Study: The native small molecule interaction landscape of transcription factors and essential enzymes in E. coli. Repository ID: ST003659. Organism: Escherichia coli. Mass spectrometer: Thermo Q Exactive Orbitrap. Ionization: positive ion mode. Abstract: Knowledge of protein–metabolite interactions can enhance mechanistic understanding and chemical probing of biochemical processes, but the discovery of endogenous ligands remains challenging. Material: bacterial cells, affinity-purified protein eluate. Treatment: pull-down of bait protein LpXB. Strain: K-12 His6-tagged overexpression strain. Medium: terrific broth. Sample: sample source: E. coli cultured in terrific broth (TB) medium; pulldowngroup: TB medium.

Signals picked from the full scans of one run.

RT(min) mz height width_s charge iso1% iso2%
8.39 1485.993 3.1e5 5 - - -
8.39 232.086 2.7e5 24 - - -
8.41 1044.708 7.9e6 5 1 47 19
8.41 1000.682 7.6e6 5 1 55 19
8.41 956.656 7.2e6 5 1 52 16
8.41 1088.734 6.3e6 6 1 63 21
8.41 912.630 5.0e6 5 1 60 19
8.41 1132.761 4.9e6 6 1 67 -
8.41 1060.702 3.6e6 5 1 65 20
8.41 1016.676 3.5e6 6 1 56 23
8.41 1104.729 3.2e6 6 1 70 22
8.41 868.603 3.2e6 6 1 49 15
8.41 972.650 3.2e6 5 1 59 18
8.41 1148.755 3.1e6 6 1 61 30
8.41 928.624 2.4e6 5 1 60 15
8.41 1265.866 1.5e6 7 1 67 -
8.41 884.598 1.2e6 5 1 56 -
8.41 1222.847 9.8e5 7 1 47 18
8.43 1178.818 8.8e5 7 1 48 -
8.43 1134.791 7.3e5 7 1 42 -
8.43 938.676 7.2e5 4 - - -
8.43 954.670 3.1e5 8 - - -
8.45 894.649 1.2e6 6 1 65 -
8.45 910.643 7.5e5 5 1 43 -
8.45 1102.749 5.6e5 6 - - -
8.45 1146.775 5.4e5 6 - - -
8.45 1294.849 1.6e5 6 - - -
8.47 850.623 2.6e6 5 1 44 -
8.47 866.617 1.5e6 6 1 45 -
8.47 1014.698 9.6e5 5 1 49 -
8.47 970.671 8.4e5 7 1 44 -
8.47 1058.722 8.4e5 7 1 52 -
8.47 1118.745 6.8e5 5 - - -
8.47 926.645 6.6e5 5 1 51 -
8.47 1074.719 6.0e5 7 1 71 -
8.47 986.666 5.0e5 6 1 69 -
8.47 1162.769 4.5e5 6 1 87 -
8.47 942.640 3.4e5 7 - - -
8.47 1207.801 3.3e5 7 - - -
8.47 1250.821 2.7e5 11 - - -
8.47 898.614 2.4e5 11 - - -
8.47 118.020 1.6e5 7 - - -
8.49 806.597 4.2e6 6 1 49 14
8.49 822.591 2.6e6 6 1 56 -
8.49 1030.692 6.1e5 6 1 73 -
8.51 718.545 1.1e7 6 1 41 11
8.51 762.571 8.6e6 6 1 38 15
8.51 734.539 6.8e6 6 1 39 12
8.51 778.565 5.6e6 5 1 46 12
8.51 704.529 1.2e6 5 - - -
8.51 748.554 6.6e5 6 - - -
8.51 683.433 6.3e5 5 - - -
8.51 450.320 1.6e5 8 - - -
8.53 674.519 1.1e7 6 1 45 10
8.53 690.513 7.4e6 6 1 35 11
8.53 660.503 1.4e6 5 1 31 -
8.53 639.406 5.9e5 6 - - -
8.55 630.492 7.8e6 6 1 31 9
8.55 646.487 5.7e6 6 1 29 8
8.55 616.477 8.2e5 6 - - -
8.55 611.354 5.1e5 7 - - -
8.55 595.380 4.8e5 7 - - -
8.55 285.172 4.8e5 14 - - -
8.57 586.466 2.7e6 6 1 31 -
8.57 602.461 2.5e6 6 1 39 -
8.57 551.354 4.9e5 6 - - -
8.57 283.173 4.0e5 38 - - -
8.57 507.328 3.6e5 5 - - -
8.57 258.217 3.2e5 14 - - -
8.59 558.435 1.3e6 6 - - -
8.59 223.254 9.2e5 26 - - -
8.59 567.328 6.0e5 6 - - -
8.59 779.589 5.0e5 13 - - -
8.59 896.704 4.1e5 15 - - -
8.59 121.130 2.0e5 14 - - -
8.59 737.578 1.9e5 12 - - -
8.61 301.214 1.2e6 27 - - -
8.61 789.609 5.0e5 22 - - -
8.63 118.088 1.8e6 16 - - -
8.63 922.718 4.9e5 16 1 60 -
8.64 285.289 3.8e6 8 1 20 -
8.66 118.156 1.8e6 16 - - -
8.68 732.560 5.1e5 8 1 54 -
8.68 820.608 3.0e5 7 - - -
8.70 561.428 1.6e6 36 1 51 -
8.70 575.444 1.2e6 35 - - -
8.70 805.604 6.3e5 19 - - -
8.70 688.533 5.9e5 10 1 40 -
8.70 704.529 3.9e5 9 - - -
8.70 748.555 3.3e5 9 - - -
8.70 121.130 2.0e5 9 - - -
8.72 502.395 3.9e6 37 - - -
8.72 547.413 1.6e6 35 1 37 -
8.72 235.141 1.4e6 12 - - -
8.72 235.336 1.1e6 19 - - -
8.72 238.245 6.6e5 30 - - -
8.72 333.204 5.6e5 20 - - -
8.72 503.387 5.5e5 14 - - -
8.72 776.586 4.8e5 7 - - -
8.72 534.400 4.6e5 36 - - -
